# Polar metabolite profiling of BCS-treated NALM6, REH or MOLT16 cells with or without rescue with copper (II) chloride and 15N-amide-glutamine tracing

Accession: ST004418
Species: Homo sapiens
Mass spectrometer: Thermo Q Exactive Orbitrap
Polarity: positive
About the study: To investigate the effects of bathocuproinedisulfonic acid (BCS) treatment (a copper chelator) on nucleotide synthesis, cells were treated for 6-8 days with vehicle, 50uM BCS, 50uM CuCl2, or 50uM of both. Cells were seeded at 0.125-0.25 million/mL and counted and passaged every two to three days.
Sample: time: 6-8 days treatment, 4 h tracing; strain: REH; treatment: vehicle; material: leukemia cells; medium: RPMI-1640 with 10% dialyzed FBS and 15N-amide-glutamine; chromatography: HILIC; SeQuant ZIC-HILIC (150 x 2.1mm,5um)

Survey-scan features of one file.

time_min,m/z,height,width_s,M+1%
0.12,119.082,2.2e6,6,-
0.22,98.071,1.4e7,18,-
0.22,83.060,1.8e6,9,-
0.42,85.076,7.7e6,11,-
0.42,103.087,2.0e6,8,-
0.47,124.087,1.1e8,33,-
0.47,140.082,3.0e6,24,-
0.47,130.159,2.2e6,18,-
0.47,83.060,1.6e6,29,-
0.47,123.079,1.4e6,29,-
0.54,103.087,2.1e6,14,-
0.69,85.076,7.9e6,9,-
0.82,125.090,3.6e6,8,-
0.89,83.060,1.6e6,14,-
0.92,85.076,1.4e7,9,-
1.02,98.071,1.2e7,15,-
1.02,140.082,2.7e6,36,-
1.02,103.087,2.3e6,15,-
1.02,81.045,1.6e6,17,6
1.12,124.087,7.6e7,36,-
1.35,98.071,6.3e6,6,-
1.40,123.079,1.4e6,14,-
1.65,904.587,2.2e6,12,55
1.67,790.556,1.2e6,13,56
1.70,836.608,3.4e6,23,-
1.70,834.598,2.9e6,23,-
1.70,838.622,1.6e6,23,-
1.70,769.551,1.2e6,44,-
1.70,752.551,1.2e6,35,41
1.72,124.087,8.0e7,6,-
1.77,786.595,1.9e7,34,-
1.77,761.582,1.6e7,34,-
1.77,808.581,9.7e6,23,49
1.77,810.596,9.4e6,23,-
1.77,794.600,4.9e6,23,52
1.77,759.566,4.4e6,22,-
1.77,785.583,3.0e6,23,-
1.77,768.547,2.3e6,43,-
1.77,792.585,2.2e6,23,51
1.77,813.616,1.8e6,23,-
1.77,837.612,1.7e6,23,-
1.77,770.597,1.7e6,34,-
1.77,748.607,1.7e6,32,22
1.77,815.632,1.6e6,23,44
1.77,797.620,1.6e6,31,-
1.77,835.602,1.6e6,23,-
1.77,807.569,1.5e6,23,-
1.77,830.567,1.4e6,22,51
1.77,724.522,1.3e6,32,-
1.77,744.552,1.2e6,41,-
1.77,856.578,1.2e6,22,48
1.77,822.633,1.1e6,22,52
1.77,766.531,1.0e6,23,-
1.77,748.519,9.9e5,25,-
1.79,85.076,7.9e6,28,-
1.79,384.771,1.2e6,22,45
1.84,760.578,3.2e7,32,-
1.84,746.603,1.1e7,37,47
1.84,732.551,9.8e6,31,45
1.84,787.599,9.2e6,25,72
1.84,758.563,8.0e6,22,-
1.84,782.564,7.7e6,25,46
1.84,734.566,7.3e6,34,42
1.84,768.584,5.9e6,23,52
1.84,784.579,5.9e6,23,-
1.84,811.600,4.5e6,25,-
1.84,762.585,4.2e6,34,20
1.84,718.571,3.9e6,32,44
1.84,812.611,3.9e6,23,-
1.84,720.586,3.5e6,32,45
1.84,706.534,3.2e6,28,42
1.84,814.628,3.0e6,34,-
1.84,796.615,3.0e6,25,-
1.84,832.582,2.8e6,23,51
1.84,806.566,2.6e6,23,-
1.84,746.568,2.1e6,31,46
1.84,744.588,1.8e6,23,-
1.84,772.615,1.7e6,22,50
1.84,84.509,1.5e6,34,9
1.84,692.554,1.3e6,32,-
1.84,750.535,1.3e6,26,-
1.84,730.535,1.2e6,22,50
1.84,766.567,1.1e6,23,-
1.84,780.548,1.1e6,23,43
1.84,774.594,1.0e6,34,61
1.87,393.285,7.1e6,25,21
1.87,376.258,3.6e6,23,22
1.87,434.311,1.7e6,16,27
1.92,703.570,4.7e6,34,41
1.92,311.184,2.8e6,16,18
1.92,474.009,1.5e6,37,19
1.94,149.060,8.9e6,12,12
1.94,315.122,3.1e6,28,20
1.94,332.148,3.0e6,26,20
1.94,163.076,2.2e6,34,11
1.94,442.036,2.0e6,25,-
1.94,243.182,1.4e6,19,22
1.94,239.128,1.2e6,26,15
1.94,360.179,1.1e6,23,26
1.99,524.372,1.1e6,28,24
2.09,335.105,1.7e6,25,21
2.09,160.043,1.5e6,35,-
2.11,103.087,3.0e6,29,-
2.11,112.087,2.7e6,29,-
2.23,348.063,6.2e6,29,-
2.23,244.190,1.8e6,25,-
2.26,226.180,2.9e6,26,15
2.28,167.082,1.8e6,6,-
2.31,459.067,1.7e6,23,-
2.40,238.082,1.0e7,15,11
2.40,192.160,3.1e6,15,10
2.40,239.148,1.6e6,15,12
2.40,432.085,1.0e6,13,21
2.43,325.102,2.2e6,18,16
2.43,336.064,1.9e6,12,16
2.43,460.082,1.2e6,13,18
2.45,239.066,1.8e8,12,11
2.45,195.077,1.2e7,12,10
2.45,149.071,1.0e7,6,-
2.45,133.076,3.5e6,13,-
2.45,177.066,1.8e6,15,9
2.48,167.082,4.5e7,4,19
2.50,195.123,2.1e6,25,11
2.50,128.118,1.4e6,19,-
2.53,167.082,9.6e7,25,9
2.53,149.071,1.6e7,18,9
2.53,85.076,1.0e7,12,-
2.53,137.071,5.2e6,37,7
2.53,121.076,4.0e6,18,10
2.53,136.063,1.9e6,22,11
2.53,240.063,1.2e6,10,-
2.53,190.098,1.2e6,55,-
2.53,120.068,1.1e6,16,-
2.53,111.092,1.0e6,12,-
2.55,355.112,3.8e6,27,16
2.63,124.087,1.3e8,10,7
2.63,98.071,1.3e7,15,5
2.63,294.053,2.2e6,24,12
2.63,81.045,1.8e6,15,-
2.63,125.084,1.4e6,10,-
2.63,123.079,1.3e6,12,-
2.75,366.074,4.4e6,28,18
2.75,351.081,1.5e6,25,17
2.77,323.086,3.6e6,25,18
2.77,170.045,1.2e6,28,-
2.80,212.056,1.2e6,28,-
2.85,227.066,1.4e6,24,15
2.85,197.092,1.4e6,53,-
2.87,166.098,8.3e6,6,-
2.90,183.077,6.6e6,10,9
2.90,102.055,3.3e6,16,-
2.90,201.087,2.7e6,10,11
2.92,155.082,8.5e6,22,7
2.92,83.060,2.5e6,56,-
2.92,256.092,2.0e6,24,12
2.95,341.042,1.6e6,22,15
2.97,166.098,1.1e7,6,9
2.97,123.056,1.4e6,21,-
2.97,554.105,1.3e6,41,-
3.12,192.087,2.0e6,18,7
3.12,246.169,2.0e6,25,14
3.14,313.102,2.7e6,22,14
3.19,445.108,1.1e6,63,-
3.24,136.087,1.1e6,50,-
3.31,85.076,8.9e6,6,4
3.36,185.092,5.2e7,23,9
3.36,373.122,1.1e6,34,19
3.39,477.950,5.0e6,58,15
3.41,290.086,1.2e7,20,13
3.41,288.070,2.0e6,19,12
3.41,306.081,1.9e6,22,14
3.44,170.081,2.3e6,18,8
3.51,113.071,3.5e7,20,6
3.51,95.060,3.8e6,20,6
3.51,232.154,2.4e6,26,12
3.51,878.873,1.3e6,22,-
3.58,466.906,1.7e6,28,16
3.63,873.917,1.7e6,29,36
3.63,168.066,1.0e6,25,-
3.68,450.932,4.7e6,28,16
3.68,140.082,2.2e6,202,7
3.68,243.097,1.5e6,36,12
3.70,143.082,2.2e6,29,-
3.80,213.087,2.7e6,67,14
3.85,172.061,2.3e6,26,10
3.87,215.103,6.7e6,36,9
3.87,343.112,6.2e6,36,-
3.87,232.081,2.1e6,25,10
3.94,180.087,5.0e6,38,7
3.94,448.976,1.4e6,67,-
3.94,171.077,1.2e6,41,-
3.97,123.079,1.6e6,7,-
3.97,410.939,1.5e6,58,-
3.99,104.071,1.3e6,33,-
4.02,301.102,2.2e6,45,12
4.04,257.076,5.4e7,59,11
4.04,136.062,3.9e6,6,-
4.06,445.977,7.1e7,65,18
4.11,130.050,1.0e6,23,-
4.16,136.062,6.0e6,7,6
